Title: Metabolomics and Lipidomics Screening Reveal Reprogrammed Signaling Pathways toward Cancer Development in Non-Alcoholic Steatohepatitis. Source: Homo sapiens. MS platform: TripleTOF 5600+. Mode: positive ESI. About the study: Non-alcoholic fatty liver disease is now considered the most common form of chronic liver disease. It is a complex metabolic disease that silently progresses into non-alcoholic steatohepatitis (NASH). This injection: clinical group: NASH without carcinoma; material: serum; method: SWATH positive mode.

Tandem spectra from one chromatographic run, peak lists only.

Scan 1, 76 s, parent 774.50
226.9520 , 1.000
216.9236 , 0.438
420.8865 , 0.232
410.8569 , 0.224
352.8991 , 0.211
158.9649 , 0.184
218.9207 , 0.155
750.7961 , 0.154
412.8567 , 0.142
664.7503 , 0.142
362.9295 , 0.141
614.8209 , 0.141
752.7870 , 0.140
624.8520 , 0.140
400.8279 , 0.133
430.9149 , 0.129
662.7496 , 0.124
488.8750 , 0.124
232.8976 , 0.122
760.8273 , 0.120
402.8265 , 0.115
242.9268 , 0.114
528.7709 , 0.111
546.8351 , 0.110
342.8723 , 0.109
478.8443 , 0.107
772.6240 , 0.106
682.8058 , 0.104
654.7192 , 0.103
392.7960 , 0.103
684.8016 , 0.100
422.8851 , 0.098
616.8184 , 0.097
536.8044 , 0.093
556.8607 , 0.093
596.7565 , 0.092

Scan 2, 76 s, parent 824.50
226.9512 , 1.000
216.9221 , 0.370
808.7503 , 0.207
420.8862 , 0.207
810.7484 , 0.180
800.7189 , 0.178
158.9640 , 0.177
410.8554 , 0.177
352.8983 , 0.175
674.7789 , 0.166
802.7189 , 0.156
672.7789 , 0.140
412.8538 , 0.138
682.8062 , 0.138
218.9189 , 0.136
818.7828 , 0.135
242.9259 , 0.127
664.7430 , 0.126
402.8233 , 0.125
804.7057 , 0.124
546.8333 , 0.122
684.8060 , 0.119
740.7634 , 0.116
538.7991 , 0.112
430.9168 , 0.110
812.7404 , 0.107
732.7332 , 0.104
362.9267 , 0.102
548.8307 , 0.102
692.8380 , 0.101
814.7283 , 0.101
232.8958 , 0.099
742.7625 , 0.099
422.8844 , 0.098
614.8165 , 0.095
820.7786 , 0.095

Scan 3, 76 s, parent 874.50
226.9516 , 1.000
216.9225 , 0.391
158.9636 , 0.221
860.6710 , 0.213
858.6771 , 0.204
868.7065 , 0.197
856.6800 , 0.171
862.6737 , 0.168
866.7070 , 0.167
242.9268 , 0.166
850.6526 , 0.151
864.6696 , 0.144
732.7274 , 0.139
870.6937 , 0.138
872.6934 , 0.133
218.9190 , 0.132
410.8564 , 0.131
730.7293 , 0.129
854.6476 , 0.122
740.7631 , 0.120
412.8541 , 0.119
742.7679 , 0.119
420.8872 , 0.118
664.7455 , 0.117
232.8968 , 0.113
352.8979 , 0.110
402.8228 , 0.106
852.6539 , 0.105
790.6876 , 0.105
867.6997 , 0.105
596.7589 , 0.091
750.7922 , 0.091
604.7873 , 0.091
800.7182 , 0.090
674.7697 , 0.090
722.7065 , 0.086

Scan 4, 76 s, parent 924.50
226.9526 , 1.000
216.9240 , 0.326
158.9651 , 0.193
910.6244 , 0.186
242.9274 , 0.166
916.6454 , 0.163
918.6300 , 0.155
906.6035 , 0.150
904.6270 , 0.150
920.6237 , 0.144
922.6212 , 0.127
914.6439 , 0.123
218.9209 , 0.111
908.6018 , 0.106
232.8983 , 0.101
780.6670 , 0.101
903.6886 , 0.096
915.7021 , 0.094
901.6919 , 0.091
800.7167 , 0.083
782.6625 , 0.082
798.7244 , 0.079
790.6957 , 0.078
868.6986 , 0.075
902.6896 , 0.073
858.6785 , 0.072
792.6941 , 0.072
654.7180 , 0.069
908.6987 , 0.069
596.7619 , 0.068
420.8872 , 0.068
912.7051 , 0.068
917.6471 , 0.067
909.7053 , 0.066
652.7222 , 0.064
362.9263 , 0.064

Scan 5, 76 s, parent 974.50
226.9515 , 1.000
216.9228 , 0.346
242.9253 , 0.193
972.6208 , 0.193
158.9639 , 0.180
964.6213 , 0.150
954.6346 , 0.145
952.6287 , 0.140
960.6635 , 0.139
965.6503 , 0.138
962.6506 , 0.137
963.6330 , 0.135
955.6454 , 0.134
959.6433 , 0.126
958.6387 , 0.126
232.8968 , 0.125
967.6484 , 0.122
968.5899 , 0.120
218.9197 , 0.107
969.6700 , 0.102
956.6378 , 0.100
957.6378 , 0.100
966.5840 , 0.096
961.6579 , 0.096
954.7349 , 0.085
950.6241 , 0.082
956.5370 , 0.078
953.6670 , 0.077
970.6566 , 0.070
966.6602 , 0.070
858.6708 , 0.069
352.9005 , 0.067
951.6383 , 0.067
848.6405 , 0.066

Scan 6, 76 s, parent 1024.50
226.9498 , 1.000
216.9205 , 0.325
1002.6342 , 0.264
1012.6339 , 0.213
158.9624 , 0.209
1016.6094 , 0.205
242.9230 , 0.201
1004.6606 , 0.185
1014.6176 , 0.184
1022.6255 , 0.173
1010.6132 , 0.172
1008.6497 , 0.168
1020.6109 , 0.159
1003.6354 , 0.142
1009.6141 , 0.135
1018.6145 , 0.132
1017.6065 , 0.128
232.8949 , 0.124
1006.6168 , 0.120
1019.6144 , 0.115
1013.6245 , 0.114
1000.6356 , 0.110
1011.6223 , 0.106
1015.6035 , 0.099
1021.6143 , 0.099
1001.6424 , 0.095
218.9178 , 0.091
1006.6841 , 0.088
1022.5292 , 0.086
1014.7080 , 0.079
1005.6797 , 0.078

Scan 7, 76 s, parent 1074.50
226.9522 , 1.000
1066.6239 , 0.324
1054.6068 , 0.322
1062.6351 , 0.318
1052.6144 , 0.306
216.9232 , 0.303
1064.6158 , 0.301
1070.6484 , 0.286
1056.6161 , 0.281
1068.6047 , 0.278
1058.6090 , 0.260
1061.6227 , 0.247
1065.6202 , 0.214
1053.6078 , 0.206
1055.6158 , 0.203
1057.6151 , 0.201
158.9649 , 0.200
242.9258 , 0.197
1060.6339 , 0.175
1051.5844 , 0.163
1050.6221 , 0.159
1059.6212 , 0.154
1063.6570 , 0.148
232.8984 , 0.144
1069.6331 , 0.144
1072.6820 , 0.133
1060.5751 , 0.127
1072.5637 , 0.125
218.9219 , 0.103
1071.5991 , 0.100
1067.6501 , 0.090

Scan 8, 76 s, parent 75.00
59.0497 , 1.000
53.0012 , 0.197
70.0644 , 0.158
65.0377 , 0.134
64.0164 , 0.133
61.0285 , 0.118
58.9969 , 0.095
55.0576 , 0.067
54.0209 , 0.067
60.0487 , 0.062
53.0372 , 0.055
68.0489 , 0.049
56.9623 , 0.045
69.0423 , 0.044
60.0803 , 0.036
72.0787 , 0.032
51.9821 , 0.011

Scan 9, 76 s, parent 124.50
80.9472 , 1.000
84.0798 , 0.806
70.0643 , 0.577
90.9756 , 0.473
82.9436 , 0.320
64.0143 , 0.246
56.0483 , 0.119
59.0482 , 0.118
116.0686 , 0.104
81.0299 , 0.084
68.9819 , 0.068
121.0282 , 0.064
77.0376 , 0.062
118.0837 , 0.062
67.0525 , 0.061
55.0523 , 0.059
71.0676 , 0.054
85.0834 , 0.052
93.0384 , 0.050
65.0374 , 0.047
72.0811 , 0.045
58.0643 , 0.043
91.0515 , 0.035
109.0071 , 0.033
79.0516 , 0.030
110.0078 , 0.028
57.0322 , 0.027
83.0472 , 0.025
115.0499 , 0.023
111.0411 , 0.022
82.0107 , 0.019
84.0431 , 0.017
115.0836 , 0.017
61.0610 , 0.017
73.0617 , 0.017
105.0670 , 0.016

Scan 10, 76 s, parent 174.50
90.9765 , 1.000
80.9481 , 0.723
82.9451 , 0.383
169.0941 , 0.142
164.9232 , 0.092
84.0817 , 0.085
170.0946 , 0.083
158.9661 , 0.081
157.0859 , 0.078
96.9227 , 0.071
156.0791 , 0.070
140.9056 , 0.061
171.0992 , 0.059
68.9823 , 0.058
138.9048 , 0.057
130.0879 , 0.057
110.0727 , 0.053
155.0832 , 0.051
110.0091 , 0.050
139.0882 , 0.050
120.0040 , 0.049
149.0250 , 0.048
111.0912 , 0.044
141.0724 , 0.040
95.0610 , 0.038
91.0559 , 0.034
148.9337 , 0.034
98.9187 , 0.025
123.0438 , 0.025
55.0549 , 0.024
129.0262 , 0.024
69.0694 , 0.024
67.0557 , 0.023
152.0467 , 0.023
150.0134 , 0.023
70.0672 , 0.023

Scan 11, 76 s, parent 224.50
90.9764 , 1.000
80.9477 , 0.929
158.9648 , 0.371
82.9446 , 0.279
164.9229 , 0.178
177.0609 , 0.153
191.0788 , 0.104
96.9212 , 0.100
203.0525 , 0.099
202.0724 , 0.053
148.9353 , 0.044
216.9235 , 0.043
205.1591 , 0.043
106.9509 , 0.039
150.0147 , 0.032
98.9190 , 0.028
149.0274 , 0.026
220.1840 , 0.023
91.9796 , 0.020
207.0381 , 0.020
165.0685 , 0.019
143.0323 , 0.019
120.0061 , 0.018
181.0558 , 0.018
219.1773 , 0.017
150.9348 , 0.016
177.0272 , 0.015
128.0662 , 0.015
138.9059 , 0.014
200.0426 , 0.014
180.8979 , 0.013
217.1055 , 0.012
129.0704 , 0.012
218.9197 , 0.012
209.1189 , 0.011
166.9194 , 0.011

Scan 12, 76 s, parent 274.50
80.9478 , 1.000
90.9772 , 0.695
216.9245 , 0.585
158.9651 , 0.521
226.9527 , 0.484
82.9451 , 0.371
164.9224 , 0.314
191.0781 , 0.286
149.0244 , 0.253
218.9206 , 0.241
206.8948 , 0.193
208.8937 , 0.131
150.0166 , 0.123
232.9027 , 0.098
222.8765 , 0.083
148.9367 , 0.073
96.9225 , 0.072
120.0029 , 0.066
177.0622 , 0.051
140.9049 , 0.045
196.8657 , 0.043
200.0421 , 0.043
224.8749 , 0.035
138.9072 , 0.035
203.0524 , 0.031
205.0920 , 0.030
198.8634 , 0.029
257.1893 , 0.028
227.9540 , 0.028
239.1638 , 0.026
98.9207 , 0.025
210.8886 , 0.025
192.0811 , 0.024
263.0154 , 0.023
207.0529 , 0.023
193.0322 , 0.022

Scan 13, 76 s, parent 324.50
80.9469 , 1.000
216.9215 , 1.000
191.0763 , 0.736
90.9760 , 0.443
218.9184 , 0.433
82.9442 , 0.361
206.8930 , 0.334
177.0599 , 0.327
301.1374 , 0.305
164.9198 , 0.297
226.9507 , 0.226
208.8891 , 0.212
158.9620 , 0.159
232.8986 , 0.137
96.9206 , 0.122
222.8736 , 0.105
196.8638 , 0.095
198.8614 , 0.088
256.8203 , 0.074
242.9239 , 0.071
192.0778 , 0.070
302.1452 , 0.065
148.9336 , 0.064
150.0117 , 0.061
306.9749 , 0.054
200.0371 , 0.049
207.0502 , 0.048
224.8785 , 0.047
138.9035 , 0.047
210.8884 , 0.046
266.8444 , 0.044
217.9251 , 0.044
120.0018 , 0.043
106.9493 , 0.043
234.8918 , 0.043
258.8152 , 0.040

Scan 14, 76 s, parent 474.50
216.9235 , 1.000
226.9530 , 0.779
218.9214 , 0.431
158.9653 , 0.378
352.9008 , 0.212
206.8949 , 0.198
90.9771 , 0.176
232.9000 , 0.168
80.9479 , 0.166
342.8719 , 0.137
410.8613 , 0.136
208.8929 , 0.134
191.0783 , 0.132
400.8281 , 0.113
420.8873 , 0.110
402.8269 , 0.109
266.8532 , 0.101
412.8554 , 0.094
467.1055 , 0.093
82.9449 , 0.088
344.8680 , 0.085
392.7976 , 0.084
264.8564 , 0.083
362.9293 , 0.082
354.8965 , 0.078
256.8223 , 0.075
222.8767 , 0.075
334.8377 , 0.065
164.9218 , 0.061
332.8427 , 0.061
198.8634 , 0.058
274.8841 , 0.057
390.8012 , 0.057
96.9224 , 0.054
227.9557 , 0.053
358.8506 , 0.052

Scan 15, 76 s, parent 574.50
216.9221 , 1.000
226.9516 , 0.913
218.9196 , 0.341
158.9642 , 0.287
206.8936 , 0.210
352.8989 , 0.193
392.7966 , 0.188
232.8976 , 0.186
402.8253 , 0.182
400.8287 , 0.165
420.8870 , 0.162
390.7989 , 0.150
460.7835 , 0.143
264.8512 , 0.134
208.8899 , 0.134
266.8492 , 0.131
256.8217 , 0.130
191.0762 , 0.115
458.7880 , 0.109
410.8574 , 0.104
430.9131 , 0.100
90.9756 , 0.097
526.7785 , 0.096
342.8696 , 0.095
254.8240 , 0.094
382.7665 , 0.094
394.7935 , 0.094
450.7555 , 0.092
470.8127 , 0.088
518.7388 , 0.087
528.7715 , 0.085
362.9256 , 0.084
354.8971 , 0.083
80.9464 , 0.081
468.8096 , 0.081
242.9254 , 0.076

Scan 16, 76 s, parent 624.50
226.9524 , 1.000
216.9231 , 0.878
218.9213 , 0.328
158.9644 , 0.250
410.8582 , 0.248
352.8997 , 0.229
232.8984 , 0.188
400.8300 , 0.158
412.8549 , 0.156
420.8868 , 0.154
342.8715 , 0.148
402.8260 , 0.144
478.8455 , 0.131
392.7977 , 0.121
614.8200 , 0.114
468.8151 , 0.111
538.7994 , 0.106
606.7918 , 0.105
604.7941 , 0.104
206.8941 , 0.104
488.8752 , 0.102
480.8400 , 0.101
344.8679 , 0.099
470.8156 , 0.098
536.8027 , 0.097
90.9763 , 0.095
518.7398 , 0.092
362.9292 , 0.087
208.8913 , 0.084
390.8000 , 0.083
616.8171 , 0.082
242.9258 , 0.082
264.8539 , 0.082
354.8957 , 0.081
422.8858 , 0.081
546.8304 , 0.081

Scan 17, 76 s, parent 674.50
226.9521 , 1.000
216.9229 , 0.831
218.9210 , 0.313
410.8574 , 0.293
400.8299 , 0.269
402.8258 , 0.259
420.8853 , 0.236
412.8535 , 0.221
352.8990 , 0.205
158.9646 , 0.202
232.8978 , 0.187
528.7729 , 0.167
342.8701 , 0.165
538.7986 , 0.163
536.8011 , 0.160
392.7974 , 0.155
664.7479 , 0.144
390.8000 , 0.141
546.8307 , 0.138
672.7774 , 0.136
662.7447 , 0.135
654.7183 , 0.132
206.8952 , 0.125
526.7725 , 0.123
344.8680 , 0.109
548.8256 , 0.104
596.7582 , 0.104
264.8547 , 0.103
227.9570 , 0.101
656.7091 , 0.098
652.7207 , 0.098
470.8145 , 0.095
586.7287 , 0.095
422.8819 , 0.094
518.7390 , 0.092
478.8429 , 0.091

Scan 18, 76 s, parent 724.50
226.9528 , 1.000
216.9239 , 0.795
218.9211 , 0.288
400.8297 , 0.254
410.8578 , 0.241
722.7075 , 0.241
402.8266 , 0.231
596.7625 , 0.208
158.9651 , 0.202
392.7967 , 0.194
712.6768 , 0.193
586.7363 , 0.185
352.8987 , 0.178
604.7926 , 0.177
528.7712 , 0.165
606.7916 , 0.163
232.8984 , 0.161
720.7095 , 0.158
594.7703 , 0.158
664.7468 , 0.155
412.8557 , 0.153
584.7329 , 0.153
654.7199 , 0.151
342.8710 , 0.149
518.7458 , 0.147
714.6763 , 0.146
576.7042 , 0.143
468.8184 , 0.142
538.8032 , 0.136
390.8017 , 0.136
460.7838 , 0.135
420.8873 , 0.132
536.8010 , 0.131
588.7283 , 0.129
526.7791 , 0.128
458.7846 , 0.124

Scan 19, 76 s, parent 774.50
226.9519 , 1.000
216.9226 , 0.762
218.9199 , 0.268
770.6332 , 0.254
772.6317 , 0.244
400.8302 , 0.240
410.8572 , 0.235
654.7173 , 0.225
158.9642 , 0.223
392.7958 , 0.215
402.8255 , 0.214
762.6026 , 0.210
664.7513 , 0.197
662.7485 , 0.188
722.7039 , 0.187
528.7701 , 0.183
518.7444 , 0.180
646.6818 , 0.176
644.6914 , 0.173
232.8976 , 0.171
390.7998 , 0.168
760.5983 , 0.166
714.6797 , 0.161
526.7760 , 0.160
768.6321 , 0.159
656.7125 , 0.158
352.8982 , 0.158
420.8850 , 0.155
596.7567 , 0.143
586.7281 , 0.143
412.8525 , 0.142
460.7830 , 0.136
242.9260 , 0.130
652.7211 , 0.128
712.6774 , 0.127
508.7131 , 0.121

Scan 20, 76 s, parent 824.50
226.9518 , 1.000
216.9227 , 0.580
820.5604 , 0.222
158.9645 , 0.211
218.9203 , 0.199
800.7260 , 0.199
410.8589 , 0.188
822.5574 , 0.182
402.8257 , 0.168
802.5057 , 0.166
810.5368 , 0.163
712.6724 , 0.162
672.7720 , 0.158
232.8985 , 0.157
412.8546 , 0.153
674.7765 , 0.150
420.8854 , 0.148
818.5779 , 0.143
808.5219 , 0.142
352.8992 , 0.142
392.7958 , 0.141
810.7487 , 0.138
714.6754 , 0.138
812.5389 , 0.135
770.6376 , 0.134
732.7333 , 0.134
538.8035 , 0.133
780.6658 , 0.132
802.7080 , 0.127
702.6517 , 0.125
772.6388 , 0.122
576.7002 , 0.120
664.7480 , 0.119
806.6689 , 0.118
806.5170 , 0.118
508.7140 , 0.117

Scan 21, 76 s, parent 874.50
226.9519 , 1.000
216.9225 , 0.528
858.6744 , 0.237
860.6742 , 0.193
158.9629 , 0.193
856.6722 , 0.193
850.6434 , 0.188
862.6534 , 0.185
864.6403 , 0.180
868.6932 , 0.178
218.9196 , 0.177
232.8962 , 0.167
866.6979 , 0.161
852.6413 , 0.159
870.6846 , 0.159
872.6714 , 0.151
854.6290 , 0.143
242.9257 , 0.120
410.8561 , 0.118
722.7026 , 0.117
830.5873 , 0.117
732.7315 , 0.112
790.6860 , 0.112
402.8233 , 0.109
730.7266 , 0.105
818.5548 , 0.101
869.6525 , 0.098
861.6537 , 0.097
596.7590 , 0.095
720.6962 , 0.095
740.7532 , 0.095
762.6007 , 0.094
863.6728 , 0.092
828.5873 , 0.091
400.8259 , 0.089
664.7450 , 0.089

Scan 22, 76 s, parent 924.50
226.9527 , 1.000
216.9238 , 0.510
908.6177 , 0.293
906.6151 , 0.287
910.6064 , 0.222
918.6350 , 0.222
914.6138 , 0.221
916.6384 , 0.216
904.5829 , 0.204
920.6238 , 0.194
158.9655 , 0.193
922.6120 , 0.186
912.6168 , 0.170
218.9206 , 0.155
780.6634 , 0.153
232.8986 , 0.150
242.9281 , 0.149
810.5336 , 0.135
915.6118 , 0.127
790.6885 , 0.124
772.6307 , 0.115
917.6219 , 0.112
919.6241 , 0.111
654.7171 , 0.111
902.5682 , 0.110
900.5823 , 0.106
840.6226 , 0.106
909.6091 , 0.104
782.6547 , 0.104
770.6400 , 0.103
812.5230 , 0.099
798.7197 , 0.098
901.6360 , 0.096
838.6082 , 0.093
907.6428 , 0.090
800.4986 , 0.089

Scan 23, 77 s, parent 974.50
226.9523 , 1.000
216.9230 , 0.507
966.5741 , 0.302
964.5645 , 0.277
954.5737 , 0.275
962.5720 , 0.261
958.5519 , 0.254
970.5654 , 0.239
956.5566 , 0.225
158.9639 , 0.210
242.9255 , 0.203
963.6132 , 0.193
968.5740 , 0.192
972.5977 , 0.176
961.6004 , 0.167
971.5900 , 0.153
232.8979 , 0.152
957.6167 , 0.147
218.9206 , 0.143
960.5433 , 0.139
952.5995 , 0.129
959.5770 , 0.127
818.5806 , 0.118
840.6148 , 0.117
955.6379 , 0.115
828.5932 , 0.112
965.5782 , 0.109
951.6187 , 0.105
969.5812 , 0.105
950.6158 , 0.098
838.6273 , 0.090
830.5948 , 0.087
842.6141 , 0.086
967.5687 , 0.084
832.5950 , 0.082

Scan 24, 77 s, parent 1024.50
226.9502 , 1.000
216.9215 , 0.468
1014.5341 , 0.361
1020.5612 , 0.304
1006.5441 , 0.301
1010.5580 , 0.266
1008.5750 , 0.247
1012.5638 , 0.209
242.9246 , 0.207
1013.5765 , 0.205
1015.5580 , 0.205
1003.5804 , 0.203
1009.5843 , 0.203
1004.5580 , 0.195
232.8964 , 0.193
1022.5146 , 0.192
158.9624 , 0.192
1017.5795 , 0.192
1018.5864 , 0.183
1011.5820 , 0.181
1000.5887 , 0.176
1021.5958 , 0.171
1007.5779 , 0.168
1005.5585 , 0.164
1002.5862 , 0.163
218.9184 , 0.153
1016.5009 , 0.142
1019.5816 , 0.137
1004.6502 , 0.135
1016.5797 , 0.126
1001.5530 , 0.125
1022.5956 , 0.124

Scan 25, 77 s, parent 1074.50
226.9508 , 1.000
216.9218 , 0.466
1054.5681 , 0.387
1064.5529 , 0.359
1066.5533 , 0.356
1060.5708 , 0.349
1072.5322 , 0.340
1059.5498 , 0.333
1067.5432 , 0.328
1052.6033 , 0.314
1062.5658 , 0.312
1063.5353 , 0.310
1056.5861 , 0.296
1068.5299 , 0.289
1058.5416 , 0.284
1053.5763 , 0.278
1061.5726 , 0.277
1057.5555 , 0.266
1055.5360 , 0.254
1050.5703 , 0.253
1065.5492 , 0.234
1069.5485 , 0.214
1071.5490 , 0.196
1070.5109 , 0.187
218.9189 , 0.187
158.9627 , 0.181
242.9253 , 0.172
232.8955 , 0.171
1051.5753 , 0.167
1070.5928 , 0.129

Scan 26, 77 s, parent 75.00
59.0473 , 1.000
53.0007 , 0.328
70.0652 , 0.212
69.0418 , 0.191
56.0484 , 0.138
58.0301 , 0.134
64.0128 , 0.129
55.0506 , 0.120
67.0531 , 0.094
65.0376 , 0.084
60.0494 , 0.074
61.0253 , 0.073
62.0214 , 0.072
72.0790 , 0.068
54.0363 , 0.051
51.9841 , 0.050
68.0513 , 0.038
53.0392 , 0.033
63.0230 , 0.018
50.0156 , 0.016

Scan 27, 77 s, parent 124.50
80.9467 , 1.000
84.0801 , 0.507
90.9754 , 0.407
70.0645 , 0.371
82.9440 , 0.305
64.0147 , 0.265
116.0693 , 0.088
56.0494 , 0.060
85.0793 , 0.058
118.0828 , 0.051
59.0489 , 0.051
83.0479 , 0.043
81.0295 , 0.042
84.0444 , 0.040
121.0244 , 0.039
73.0641 , 0.036
72.0804 , 0.031
108.0797 , 0.030
77.0370 , 0.029
60.0419 , 0.028
91.0533 , 0.028
68.9803 , 0.026
117.0992 , 0.025
82.0581 , 0.025
96.0763 , 0.024
115.0795 , 0.024
55.0546 , 0.024
65.0379 , 0.022
82.0300 , 0.022
67.0550 , 0.021
62.9804 , 0.020
78.0389 , 0.020
80.0569 , 0.018
110.0080 , 0.016
79.0543 , 0.015
93.0655 , 0.015

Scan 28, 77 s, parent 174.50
80.9480 , 1.000
90.9771 , 0.765
82.9449 , 0.461
84.0807 , 0.137
130.0865 , 0.099
110.0712 , 0.096
169.0952 , 0.095
170.0950 , 0.089
96.9224 , 0.076
140.9025 , 0.071
138.9082 , 0.059
156.0791 , 0.058
157.0857 , 0.056
164.9230 , 0.055
96.0676 , 0.051
158.9647 , 0.050
171.0988 , 0.049
83.0616 , 0.049
68.9825 , 0.048
155.0776 , 0.045
93.0455 , 0.041
148.9374 , 0.038
163.0468 , 0.037
81.0442 , 0.035
111.0735 , 0.033
138.0542 , 0.032
120.0028 , 0.032
95.0593 , 0.032
150.9293 , 0.029
82.0526 , 0.026
139.0860 , 0.026
127.0245 , 0.026
70.0661 , 0.026
168.0802 , 0.024
110.0125 , 0.023
60.0809 , 0.023

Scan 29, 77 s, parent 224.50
80.9469 , 1.000
90.9754 , 0.826
82.9439 , 0.448
158.9626 , 0.313
164.9207 , 0.216
96.9218 , 0.171
177.0591 , 0.154
203.0524 , 0.148
191.0732 , 0.116
202.0681 , 0.104
98.9176 , 0.070
205.1592 , 0.064
106.9487 , 0.054
138.9064 , 0.047
150.0160 , 0.043
143.0288 , 0.043
120.0026 , 0.034
216.9237 , 0.034
148.9330 , 0.033
91.9777 , 0.032
207.0409 , 0.032
218.0893 , 0.026
177.0250 , 0.025
149.0219 , 0.023
191.0361 , 0.023
219.1740 , 0.023
180.8988 , 0.023
166.9119 , 0.020
152.0671 , 0.020
150.9324 , 0.020
129.0682 , 0.019
203.1544 , 0.016
192.0837 , 0.016
199.9927 , 0.015
112.8945 , 0.014
169.9851 , 0.014

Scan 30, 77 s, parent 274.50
80.9470 , 1.000
90.9759 , 0.371
216.9222 , 0.356
82.9444 , 0.305
158.9638 , 0.255
226.9521 , 0.246
164.9200 , 0.172
218.9194 , 0.159
206.8939 , 0.157
208.8907 , 0.135
191.0765 , 0.132
149.0223 , 0.100
96.9214 , 0.090
150.0134 , 0.065
232.8968 , 0.063
138.9050 , 0.055
198.8619 , 0.054
196.8658 , 0.051
177.0615 , 0.047
140.9032 , 0.043
148.9350 , 0.036
222.8746 , 0.035
200.0422 , 0.034
224.8695 , 0.032
210.8876 , 0.030
98.9182 , 0.026
221.0185 , 0.025
218.0893 , 0.025
120.0028 , 0.022
191.0418 , 0.017
257.1852 , 0.016
203.0536 , 0.016
207.0492 , 0.015
192.0799 , 0.015
199.9921 , 0.014
205.0890 , 0.014

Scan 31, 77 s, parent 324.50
80.9469 , 1.000
216.9212 , 0.843
191.0759 , 0.457
218.9182 , 0.419
206.8914 , 0.366
82.9441 , 0.360
90.9760 , 0.331
301.1385 , 0.266
208.8894 , 0.229
164.9198 , 0.186
177.0609 , 0.179
226.9496 , 0.169
158.9627 , 0.157
96.9208 , 0.150
222.8707 , 0.116
198.8607 , 0.109
232.8967 , 0.102
196.8640 , 0.101
256.8185 , 0.078
280.0884 , 0.067
200.0381 , 0.066
150.0127 , 0.065
254.8215 , 0.060
302.1434 , 0.058
138.9058 , 0.057
258.8179 , 0.056
148.9336 , 0.054
120.0018 , 0.054
266.8479 , 0.053
210.8836 , 0.053
242.9213 , 0.052
224.8685 , 0.051
264.8501 , 0.048
140.9029 , 0.048
217.9236 , 0.044
98.9172 , 0.042

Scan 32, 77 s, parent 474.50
216.9223 , 1.000
226.9518 , 0.583
218.9197 , 0.406
158.9641 , 0.291
206.8940 , 0.254
208.8907 , 0.190
80.9480 , 0.185
232.8991 , 0.174
90.9768 , 0.158
256.8216 , 0.142
402.8242 , 0.122
352.8973 , 0.121
266.8499 , 0.121
392.7978 , 0.116
264.8540 , 0.114
342.8712 , 0.113
410.8571 , 0.112
191.0760 , 0.110
198.8629 , 0.107
222.8748 , 0.098
82.9451 , 0.097
344.8666 , 0.096
400.8267 , 0.094
196.8662 , 0.087
467.1031 , 0.087
254.8249 , 0.084
334.8380 , 0.078
332.8413 , 0.078
412.8525 , 0.076
390.7988 , 0.075
354.8953 , 0.070
96.9216 , 0.068
258.8183 , 0.058
234.8958 , 0.055
382.7664 , 0.055
217.9265 , 0.054

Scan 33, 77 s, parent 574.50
216.9222 , 1.000
226.9516 , 0.633
218.9194 , 0.358
206.8942 , 0.241
392.7949 , 0.206
158.9637 , 0.203
232.8973 , 0.178
256.8207 , 0.175
266.8504 , 0.162
208.8915 , 0.159
402.8239 , 0.151
264.8531 , 0.146
400.8283 , 0.144
390.7995 , 0.135
254.8249 , 0.134
460.7833 , 0.129
382.7664 , 0.127
394.7939 , 0.110
450.7537 , 0.109
352.8970 , 0.105
90.9765 , 0.103
458.7856 , 0.102
518.7385 , 0.100
80.9472 , 0.099
380.7694 , 0.089
258.8183 , 0.088
384.7623 , 0.087
196.8657 , 0.085
468.8127 , 0.083
452.7521 , 0.082
440.7258 , 0.082
198.8611 , 0.081
191.0770 , 0.081
528.7671 , 0.081
342.8687 , 0.078
420.8856 , 0.076

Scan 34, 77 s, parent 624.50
216.9230 , 1.000
226.9522 , 0.812
218.9204 , 0.336
232.8975 , 0.271
158.9644 , 0.244
206.8940 , 0.188
410.8594 , 0.180
400.8297 , 0.170
402.8254 , 0.169
256.8211 , 0.165
352.8996 , 0.162
392.7969 , 0.159
254.8248 , 0.142
264.8538 , 0.140
382.7679 , 0.138
266.8508 , 0.136
208.8911 , 0.136
390.7999 , 0.136
420.8871 , 0.120
412.8545 , 0.119
478.8432 , 0.115
508.7163 , 0.113
518.7495 , 0.108
342.8702 , 0.103
510.7101 , 0.102
384.7660 , 0.097
576.7003 , 0.097
242.9270 , 0.094
80.9465 , 0.093
568.6674 , 0.093
191.0774 , 0.093
380.7712 , 0.092
470.8116 , 0.092
90.9755 , 0.091
234.8952 , 0.090
394.7949 , 0.089

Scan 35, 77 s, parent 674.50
216.9236 , 1.000
226.9527 , 0.805
218.9210 , 0.395
400.8300 , 0.307
410.8589 , 0.302
402.8269 , 0.301
392.7982 , 0.250
232.8980 , 0.226
158.9651 , 0.225
206.8949 , 0.211
412.8558 , 0.195
528.7750 , 0.191
390.8011 , 0.180
342.8724 , 0.179
420.8867 , 0.168
654.7175 , 0.166
352.9004 , 0.159
536.8051 , 0.155
664.7466 , 0.151
538.8056 , 0.151
526.7763 , 0.146
266.8518 , 0.145
264.8542 , 0.142
208.8928 , 0.129
662.7469 , 0.128
256.8216 , 0.123
394.7942 , 0.119
546.8314 , 0.119
656.7169 , 0.116
404.8228 , 0.114
382.7664 , 0.114
518.7486 , 0.112
460.7873 , 0.110
652.7174 , 0.107
596.7623 , 0.107
666.7486 , 0.106

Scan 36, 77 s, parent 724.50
216.9234 , 1.000
226.9524 , 0.902
218.9212 , 0.359
722.7018 , 0.289
400.8288 , 0.273
392.7971 , 0.266
402.8284 , 0.238
232.8976 , 0.228
586.7322 , 0.226
712.6790 , 0.219
576.7022 , 0.205
410.8590 , 0.202
596.7632 , 0.193
158.9649 , 0.190
714.6804 , 0.185
720.7073 , 0.183
390.7992 , 0.179
594.7617 , 0.178
704.6495 , 0.175
518.7426 , 0.174
588.7283 , 0.162
702.6481 , 0.161
460.7863 , 0.157
394.7937 , 0.156
710.6697 , 0.155
584.7318 , 0.149
528.7733 , 0.148
654.7183 , 0.147
604.7914 , 0.147
206.8947 , 0.147
266.8511 , 0.146
352.8991 , 0.142
526.7763 , 0.142
468.8144 , 0.138
450.7560 , 0.138
664.7492 , 0.137

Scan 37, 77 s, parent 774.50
216.9222 , 1.000
226.9517 , 0.899
392.7957 , 0.396
770.6357 , 0.391
772.6353 , 0.373
218.9193 , 0.355
400.8272 , 0.307
654.7206 , 0.301
402.8252 , 0.296
390.7994 , 0.295
518.7404 , 0.284
644.6845 , 0.272
762.6076 , 0.270
232.8970 , 0.254
158.9640 , 0.247
646.6827 , 0.237
520.7422 , 0.236
764.5995 , 0.234
528.7706 , 0.231
382.7679 , 0.231
576.6962 , 0.229
768.6314 , 0.227
760.6084 , 0.224
752.5732 , 0.220
508.7116 , 0.218
410.8549 , 0.209
586.7289 , 0.209
450.7509 , 0.198
656.7160 , 0.194
634.6611 , 0.193
712.6738 , 0.192
636.6564 , 0.188
526.7699 , 0.183
578.6937 , 0.183
510.7073 , 0.182
584.7259 , 0.179

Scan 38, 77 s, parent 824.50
226.9520 , 1.000
216.9233 , 0.915
812.5311 , 0.395
820.5609 , 0.384
810.5339 , 0.343
818.5626 , 0.339
218.9212 , 0.284
822.5605 , 0.279
808.5341 , 0.271
802.4985 , 0.260
158.9640 , 0.252
816.5450 , 0.236
702.6422 , 0.232
712.6790 , 0.227
814.5135 , 0.222
804.4901 , 0.220
576.6978 , 0.214
232.8967 , 0.210
762.6029 , 0.194
392.7974 , 0.189
704.6433 , 0.186
508.7132 , 0.183
770.6319 , 0.183
800.5043 , 0.181
714.6626 , 0.180
780.6583 , 0.180
800.7062 , 0.179
772.6319 , 0.178
402.8245 , 0.177
510.7132 , 0.176
566.6745 , 0.176
636.6532 , 0.175
578.7001 , 0.174
760.6013 , 0.172
644.6833 , 0.172
754.5681 , 0.169

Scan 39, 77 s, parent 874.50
226.9524 , 1.000
216.9234 , 0.705
866.6396 , 0.261
218.9207 , 0.239
850.6497 , 0.232
858.6730 , 0.210
854.6143 , 0.201
862.6405 , 0.197
860.6617 , 0.194
232.8974 , 0.194
820.5519 , 0.183
158.9650 , 0.183
818.5576 , 0.178
812.5314 , 0.178
852.6512 , 0.174
872.6187 , 0.173
810.5352 , 0.170
864.6332 , 0.169
868.6918 , 0.164
856.6664 , 0.160
760.6059 , 0.152
800.5054 , 0.151
808.5363 , 0.148
853.6232 , 0.146
828.6036 , 0.145
826.5514 , 0.141
802.5061 , 0.140
867.5888 , 0.139
762.5995 , 0.136
242.9261 , 0.134
722.7064 , 0.130
859.6299 , 0.127
822.5667 , 0.118
868.6052 , 0.117
410.8535 , 0.117
863.5970 , 0.115

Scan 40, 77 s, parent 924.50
226.9524 , 1.000
216.9229 , 0.721
906.6058 , 0.445
908.6010 , 0.431
914.5934 , 0.385
916.6215 , 0.382
904.5922 , 0.364
912.5953 , 0.361
922.5847 , 0.316
910.6120 , 0.303
902.5808 , 0.280
920.6081 , 0.275
918.6242 , 0.263
810.5309 , 0.236
218.9195 , 0.236
907.5745 , 0.223
802.4936 , 0.219
800.4987 , 0.211
808.5311 , 0.210
232.8962 , 0.208
780.6620 , 0.200
158.9650 , 0.199
915.5966 , 0.194
900.5759 , 0.193
909.5917 , 0.192
812.5292 , 0.188
905.5809 , 0.182
804.4974 , 0.178
782.6661 , 0.176
798.5005 , 0.166
770.6213 , 0.162
242.9251 , 0.157
913.6029 , 0.145
778.6530 , 0.144
901.5780 , 0.142
790.6783 , 0.137
